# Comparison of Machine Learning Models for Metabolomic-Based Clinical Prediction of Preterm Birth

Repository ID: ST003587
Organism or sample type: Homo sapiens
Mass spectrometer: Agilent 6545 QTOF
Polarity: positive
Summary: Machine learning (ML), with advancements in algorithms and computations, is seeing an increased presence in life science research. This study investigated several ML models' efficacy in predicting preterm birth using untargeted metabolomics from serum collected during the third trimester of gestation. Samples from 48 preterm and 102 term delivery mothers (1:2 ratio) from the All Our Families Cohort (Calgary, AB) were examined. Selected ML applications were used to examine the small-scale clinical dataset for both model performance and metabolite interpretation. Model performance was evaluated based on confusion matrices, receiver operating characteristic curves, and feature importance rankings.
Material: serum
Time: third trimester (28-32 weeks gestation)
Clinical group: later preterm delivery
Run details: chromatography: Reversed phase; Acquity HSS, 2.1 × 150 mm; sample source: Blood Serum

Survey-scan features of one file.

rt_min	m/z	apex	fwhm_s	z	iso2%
5.63	611.359	6.6e2	7	-	-
5.63	161.065	6.0e2	4	-	-
5.64	210.101	1.7e3	2	-	-
5.64	271.114	1.4e3	5	-	-
5.64	99.080	9.6e2	4	-	-
5.64	172.027	8.6e2	3	-	-
5.64	188.000	6.4e2	4	-	-
5.65	184.073	4.6e2	2	-	-
5.65	307.150	1.0e3	6	-	-
5.65	303.119	8.6e2	3	-	-
5.65	186.221	8.2e2	5	-	-
5.65	235.093	5.8e2	11	-	-
5.66	167.118	2.1e3	4	-	-
5.66	208.130	1.9e3	8	-	-
5.66	265.140	1.3e3	5	-	-
5.66	177.088	6.2e2	7	-	-
5.66	105.033	4.5e2	3	-	-
5.66	162.090	4.4e2	3	-	-
5.66	288.215	4.8e2	2	-	-
5.66	305.098	4.6e2	6	-	-
5.67	419.223	7.6e2	8	-	-
5.68	235.130	9.3e2	4	-	-
5.68	234.111	6.1e2	4	-	-
5.68	70.991	4.6e2	18	-	-
5.68	113.043	4.9e2	2	-	-
5.69	128.107	6.5e2	4	-	-
5.69	416.314	6.1e2	3	-	-
5.70	198.148	1.4e3	3	-	-
5.70	91.007	4.5e2	13	-	-
5.71	205.131	4.7e2	2	-	-
5.71	475.205	4.4e2	3	-	-
5.72	494.300	6.8e2	7	-	-
5.72	199.094	5.7e2	6	-	-
5.73	207.158	2.3e3	3	-	-
5.73	224.185	4.7e2	3	-	-
5.73	233.200	9.1e2	5	-	-
5.73	325.158	6.7e2	7	-	-
5.73	192.065	6.4e2	4	-	-
5.73	123.057	5.5e2	3	-	-
5.73	291.114	4.9e2	4	-	-
5.73	232.094	4.6e2	3	-	-
5.74	176.070	6.9e2	3	-	-
5.74	139.111	4.7e2	7	-	-
5.74	287.146	1.7e3	10	-	-
5.74	267.155	5.1e2	10	-	-
5.76	245.174	8.4e2	3	-	-
5.76	224.126	6.9e2	4	-	-
5.76	463.249	5.7e2	11	-	-
5.77	397.145	5.4e2	6	-	-
5.77	355.125	1.6e3	4	1	-
5.77	253.140	9.5e2	8	-	-
5.77	241.140	6.9e2	14	-	-
5.77	301.118	5.9e2	4	-	-
5.78	299.143	8.1e2	8	-	-
5.78	311.108	6.5e2	3	-	-
5.78	251.088	5.7e2	13	-	-
5.78	310.200	5.0e2	6	-	-
5.78	155.046	4.7e2	3	-	-
5.78	369.150	4.4e2	2	-	-
5.78	98.984	1.7e3	3	-	-
5.79	210.112	1.7e3	3	-	-
5.79	246.094	8.1e2	4	-	-
5.79	109.101	5.6e2	5	-	-
5.79	217.081	5.4e2	6	-	-
5.80	343.135	1.5e3	3	-	-
5.80	301.161	1.0e3	10	-	-
5.81	537.322	2.6e3	7	1	-
5.81	238.141	1.9e3	3	-	-
5.81	257.098	1.8e3	14	-	-
5.81	309.129	1.1e3	4	-	-
5.81	273.166	5.2e2	4	-	-
5.81	309.225	4.8e2	6	-	-
5.82	359.008	1.5e3	4	-	-
5.82	327.176	8.5e2	5	-	-
5.82	200.127	9.0e2	3	-	-
5.82	300.215	6.3e2	3	-	-
5.83	207.098	2.6e3	10	-	-
5.83	249.109	1.4e3	6	-	-
5.83	565.317	4.5e2	2	-	-
5.83	269.098	6.9e2	5	-	-
5.83	206.114	5.9e2	3	-	-
5.84	324.134	4.4e2	2	-	-
5.84	156.068	9.9e2	5	-	-
5.84	291.051	8.4e2	4	-	-
5.84	229.075	7.4e2	5	-	-
5.84	377.046	6.3e2	6	-	-
5.84	360.056	5.5e2	5	-	-
5.85	434.158	1.9e3	2	1	-
5.85	71.086	1.9e3	4	-	-
5.85	235.092	1.8e3	7	-	-
5.85	218.087	1.7e3	3	2	-
5.85	247.085	1.6e3	3	-	-
5.85	191.127	1.5e3	4	-	-
5.85	212.098	1.2e3	2	-	-
5.85	202.112	1.2e3	2	2	-
5.85	281.097	1.0e3	4	-	-
5.85	405.205	9.9e2	3	-	-
5.85	290.043	9.6e2	5	-	-
5.85	343.066	8.5e2	3	-	-
5.85	155.038	8.4e2	4	-	-
5.85	337.093	8.1e2	3	-	-
5.85	190.000	6.7e2	4	-	-
5.85	321.122	6.5e2	3	-	-
5.85	419.194	5.6e2	2	-	-
5.85	223.049	5.5e2	3	-	-
5.85	140.067	5.5e2	8	-	-
5.85	297.061	5.3e2	3	-	-
5.85	403.228	4.6e2	5	-	-
5.85	285.065	4.5e2	6	-	-
5.86	136.056	1.7e3	5	-	-
5.86	297.170	6.9e2	3	-	-
5.86	425.211	6.0e2	3	-	-
5.86	161.064	1.6e3	6	-	-
5.86	295.114	1.4e3	4	-	-
5.86	219.098	1.2e3	5	-	-
5.86	240.092	1.0e3	12	-	-
5.86	156.050	5.2e2	4	-	-
5.86	227.125	4.9e2	7	-	-
5.86	312.149	4.9e2	4	-	-
5.87	203.066	1.7e3	3	-	-
5.87	387.167	4.3e2	2	-	-
5.87	194.088	8.3e2	3	-	-
5.87	86.517	6.2e2	6	-	-
5.87	289.147	4.8e2	2	-	-
5.88	329.192	8.3e2	7	-	-
5.88	112.990	8.0e2	5	-	-
5.88	507.276	5.1e2	9	-	-
5.88	141.091	5.1e2	5	-	-
5.89	375.233	1.8e3	8	-	-
5.89	241.103	5.4e2	7	-	-
5.89	283.151	1.2e3	5	-	-
5.89	265.103	9.3e2	4	-	-
5.89	430.330	5.8e2	3	-	-
5.90	581.349	1.7e3	7	1	-
5.91	259.151	2.5e3	3	-	-
5.91	609.344	6.0e2	2	-	-
5.92	305.135	4.4e2	3	-	-
5.92	285.129	6.8e2	4	-	-
5.93	355.125	1.9e3	4	1	-
5.93	551.302	4.4e2	7	-	-
5.94	301.117	6.3e2	3	-	-
5.94	343.171	5.1e2	7	-	-
5.94	229.141	2.7e3	4	1	-
5.95	149.060	1.6e3	4	-	-
5.95	211.096	6.6e2	9	-	-
5.95	152.016	7.9e2	3	-	-
5.96	625.375	1.1e3	7	-	-
5.96	105.033	6.3e2	4	-	-
5.96	279.155	4.9e2	15	-	-
5.97	419.260	2.7e3	9	1	-
5.98	327.176	1.2e3	4	-	-
5.98	157.122	5.7e2	3	-	-
5.98	155.106	4.7e2	4	-	-
5.99	139.112	1.2e3	4	-	-
5.99	209.078	8.5e2	4	-	-
5.99	326.193	6.9e2	3	-	-
6.00	144.138	1.1e3	4	-	-
6.00	262.141	6.0e2	4	-	-
6.01	337.124	1.8e3	4	1	-
6.01	126.548	4.9e2	13	-	-
6.02	243.156	2.0e3	4	-	-
6.02	283.114	1.1e3	6	-	-
6.02	346.196	6.5e2	5	-	-
6.02	318.130	4.5e2	3	-	-
6.03	295.150	1.1e3	6	-	-
6.03	257.135	7.2e2	4	-	-
6.04	217.081	6.6e2	10	-	-
6.04	669.401	5.3e2	8	-	-
6.05	271.150	2.1e3	7	-	-
6.05	149.023	4.8e2	3	-	-
6.05	203.104	1.6e3	4	-	-
6.05	341.156	1.4e3	7	-	-
6.05	360.192	6.8e2	3	-	-
6.08	223.093	8.7e2	5	-	-
6.08	111.080	7.6e2	4	-	-
6.09	235.130	2.0e3	5	1	-
6.09	327.140	8.9e2	4	-	-
6.09	261.107	7.0e2	5	-	-
6.09	285.100	6.9e2	4	-	-
6.09	313.160	6.7e2	8	-	-
6.09	247.153	1.2e3	5	-	-
6.09	143.054	8.6e2	4	-	-
6.10	163.567	1.5e3	4	-	-
6.10	291.117	1.5e3	4	-	-
6.10	368.208	6.9e2	6	-	-
6.10	317.191	6.3e2	4	-	-
6.11	245.185	4.8e2	4	-	-
6.11	172.133	5.9e2	3	-	-
6.13	239.088	2.0e3	4	-	-
6.13	382.206	6.6e2	3	-	-
6.13	287.146	5.8e2	12	-	-
6.13	263.088	4.8e2	31	-	-
6.14	507.312	3.0e3	9	-	-
6.14	192.099	9.4e2	4	-	-
6.15	200.164	8.0e2	9	-	-
6.15	240.157	6.5e2	5	-	-
6.15	141.554	1.2e3	3	-	-
6.15	185.116	9.8e2	4	-	-
6.15	263.124	7.2e2	7	-	-
6.15	390.221	6.1e2	8	-	-
6.15	287.080	4.4e2	2	-	-
6.16	287.181	1.0e3	7	-	-
6.16	164.107	9.8e2	3	-	-
6.16	508.315	7.1e2	8	-	-
6.16	339.176	6.8e2	6	-	-
6.17	552.341	5.8e2	10	-	-
6.18	295.114	1.6e3	6	-	-
6.18	404.218	5.5e2	3	-	-
6.19	293.135	9.4e2	4	-	-
6.19	171.101	4.6e2	5	-	-
6.19	134.546	7.5e2	3	-	-
6.19	325.161	5.1e2	8	-	-
6.19	147.080	4.8e2	4	-	-
6.20	211.094	2.1e3	3	-	-
6.20	233.076	8.2e2	4	-	-
6.20	347.159	7.6e2	4	-	-
6.20	232.989	5.3e2	4	-	-
6.20	309.165	5.2e2	17	-	-
6.20	412.234	4.6e2	7	-	-
6.20	254.971	4.6e2	3	-	-
6.20	125.095	4.4e2	4	-	-
6.20	227.059	5.8e2	4	-	-
6.21	342.187	9.1e2	3	-	-
6.21	551.338	2.7e3	9	-	-
6.21	477.265	5.0e2	12	-	-
6.22	318.130	5.4e2	4	-	-
6.22	312.177	4.9e2	4	-	-
6.23	302.231	5.8e2	3	-	-
6.25	241.140	6.4e2	7	-	-
6.25	236.129	4.9e2	4	-	-
6.26	237.109	2.2e3	4	1	-
6.26	596.368	5.3e2	9	-	-
6.27	341.192	6.5e2	4	-	-
6.27	521.291	4.3e2	10	-	-
6.28	180.048	1.3e3	4	-	-
6.28	305.135	9.2e2	7	-	-
6.28	595.364	2.0e3	9	-	-
6.29	205.083	1.6e3	4	-	-
6.29	144.138	2.4e3	3	-	-
6.29	233.114	1.2e3	15	-	-
6.29	337.124	4.6e2	5	-	-
6.30	355.171	6.9e2	4	-	-
6.30	264.156	5.0e2	5	-	-
6.31	179.104	5.7e2	9	-	-
6.31	281.135	2.9e3	4	1	-
6.31	267.120	1.8e3	4	-	-
6.32	303.119	2.6e3	4	1	-
6.32	639.390	1.6e3	8	1	-
6.32	105.033	1.2e3	4	-	-
6.32	130.533	4.3e2	2	-	-
6.33	223.093	1.5e3	4	-	-
6.33	241.104	5.4e2	4	-	-
6.33	247.093	4.8e2	4	-	-
6.33	565.317	4.5e2	9	-	-
6.33	303.083	4.3e2	3	-	-
6.34	326.981	9.9e2	4	-	-
6.34	499.249	8.8e2	4	-	-
6.34	261.109	7.7e2	8	-	-
6.34	126.549	6.7e2	5	-	-
6.34	302.031	4.7e2	2	-	-
6.34	253.104	4.7e2	4	-	-
6.34	227.126	4.6e2	15	-	-
6.34	242.175	1.3e3	3	-	-
6.34	285.166	7.0e2	6	-	-
6.34	217.081	6.7e2	3	-	-
6.34	323.145	5.8e2	11	-	-
6.34	195.098	5.0e2	3	-	-
6.35	363.215	6.0e2	3	-	-
6.35	155.106	5.3e2	5	-	-
6.36	127.112	5.4e2	4	-	-
6.36	353.203	8.8e2	8	2	-
6.37	683.416	9.2e2	8	1	-
6.37	231.096	6.2e2	5	-	-
6.37	240.156	6.3e2	7	-	-
6.39	212.164	7.7e2	3	-	-
6.39	230.174	5.7e2	3	-	-
6.39	299.145	1.3e3	4	-	-
6.40	190.086	1.1e3	4	-	-
6.40	130.065	6.9e2	4	-	-
6.40	279.156	6.7e2	14	-	-
6.40	235.093	7.5e2	4	-	-
6.40	225.110	4.7e2	8	-	-
6.41	279.119	4.4e2	17	-	-
6.42	375.216	1.0e3	8	2	-
6.42	727.442	5.6e2	7	-	-
6.42	285.130	5.4e2	5	-	-
6.44	252.123	4.8e2	4	-	-
6.44	397.229	9.1e2	8	-	-
6.44	342.106	8.4e2	3	-	-
6.45	389.250	1.7e3	7	1	-
6.45	329.156	5.3e2	7	-	-
6.45	134.096	1.2e3	3	-	-
6.45	192.107	5.5e2	16	-	-
6.46	243.156	2.6e3	4	-	-
6.46	195.098	7.8e2	4	-	-
6.46	105.033	7.0e2	5	-	-
6.46	123.044	5.2e2	3	-	-
6.46	293.135	1.3e3	8	-	-
6.46	207.098	5.8e2	9	-	-
6.47	341.192	1.4e3	3	-	-
6.48	246.242	1.5e3	4	-	-
6.48	309.130	8.0e2	4	-	-
6.48	265.103	4.4e2	12	-	-
6.49	340.208	2.0e3	3	-	-
6.49	433.276	9.8e2	7	-	-
6.49	241.104	6.3e2	5	-	-
6.49	363.176	5.0e2	3	-	-
6.50	367.135	2.4e3	3	-	-
6.50	419.242	8.2e2	7	2	-
6.51	90.008	4.6e2	47	-	-
6.52	238.177	2.5e3	4	1	-
6.52	339.176	1.6e3	4	1	-
6.52	257.135	4.5e2	4	-	-
6.53	302.031	5.8e2	3	-	-
6.53	251.161	5.1e2	17	-	-
6.54	219.174	8.0e2	3	-	-
6.55	477.301	1.7e3	8	-	-
6.55	441.255	6.8e2	8	2	-
6.55	219.097	6.0e2	5	-	-
6.55	157.122	5.0e2	5	-	-
6.56	275.124	5.7e2	4	-	-
6.56	235.093	1.2e3	3	-	-
6.57	178.099	2.2e3	3	1	-
6.57	122.096	6.7e2	7	-	-
6.58	237.145	1.9e3	9	-	-
6.58	227.104	1.3e3	4	-	-
6.58	121.088	1.2e3	4	-	-
6.58	347.158	6.4e2	4	-	-
6.58	463.268	5.0e2	8	-	-
6.59	216.099	4.8e2	2	-	-
6.60	521.328	2.0e3	10	1	-
6.60	263.124	1.0e3	8	-	-
6.60	277.176	6.9e2	3	-	-
6.60	236.161	7.5e2	3	-	-
6.61	267.120	2.2e3	4	-	-
6.61	233.114	2.7e3	5	1	-
6.61	261.169	1.4e3	4	-	-
6.62	305.133	9.1e2	4	-	-
6.62	171.138	8.4e2	3	-	-
6.63	243.158	1.3e3	4	-	-
6.63	170.575	1.2e3	3	-	-
6.63	285.162	7.2e2	4	-	-
6.63	214.144	4.5e2	3	-	-
6.63	565.354	2.2e3	9	-	-
6.63	287.181	9.7e2	8	-	-
6.64	331.208	1.6e3	6	-	-
6.65	352.172	1.9e3	3	-	-
6.66	566.357	5.0e2	11	-	-
6.66	257.135	4.7e2	6	-	-
6.67	609.380	1.9e3	9	1	-
6.67	315.119	5.7e2	4	-	-
6.68	241.176	7.6e2	3	-	-
6.68	265.103	5.7e2	5	-	-
6.68	227.125	5.7e2	4	-	-
6.69	311.145	6.8e2	12	-	-
6.70	247.129	6.0e2	9	-	-
6.71	313.161	1.6e3	5	1	-
6.71	285.166	1.4e3	6	-	-
6.71	170.154	2.9e3	4	-	-
6.72	271.114	1.5e3	5	-	-
6.72	223.131	4.3e2	8	-	-
6.73	653.406	1.7e3	9	1	-
6.73	375.234	1.1e3	5	-	-
6.74	263.161	5.9e2	3	-	-
6.74	140.951	4.5e2	49	-	-
6.74	327.176	2.7e3	11	1	-
6.74	207.098	1.1e3	4	-	-
6.74	238.142	5.6e2	5	-	-
6.75	360.211	1.1e3	9	2	-
6.76	301.161	5.3e2	7	-	-
6.76	340.210	1.3e3	3	-	-
6.76	697.432	1.0e3	9	-	-
6.76	208.132	5.1e2	6	-	-
6.77	269.171	2.0e3	3	-	-
6.77	406.218	1.4e3	9	-	-
6.77	741.458	5.6e2	9	-	-
6.77	297.130	2.8e3	4	1	-
6.78	237.145	1.6e3	5	-	-
6.78	382.223	1.3e3	10	2	-
6.78	261.109	8.3e2	3	-	-
6.78	227.125	8.4e2	4	-	-
6.78	158.153	8.3e2	4	-	-
6.78	323.182	4.6e2	6	-	-
6.79	237.109	1.2e3	5	-	-
6.79	329.192	1.2e3	7	-	-
6.79	419.259	6.6e2	8	-	-
6.79	123.080	4.6e2	5	-	-
6.80	334.236	5.1e2	3	-	-
6.80	91.546	4.5e2	4	-	-
6.80	182.985	4.4e2	38	-	-
6.81	142.122	4.9e2	4	-	-
6.81	183.101	4.6e2	14	-	-
6.81	112.059	6.3e2	4	-	-
6.82	404.237	1.4e3	8	-	-
6.82	126.548	1.4e3	4	-	-
6.82	195.099	5.0e2	3	-	-
6.83	249.145	1.9e3	4	-	-
6.83	277.103	1.5e3	4	-	-
6.83	217.081	1.3e3	3	-	-
6.83	210.146	5.8e2	4	-	-
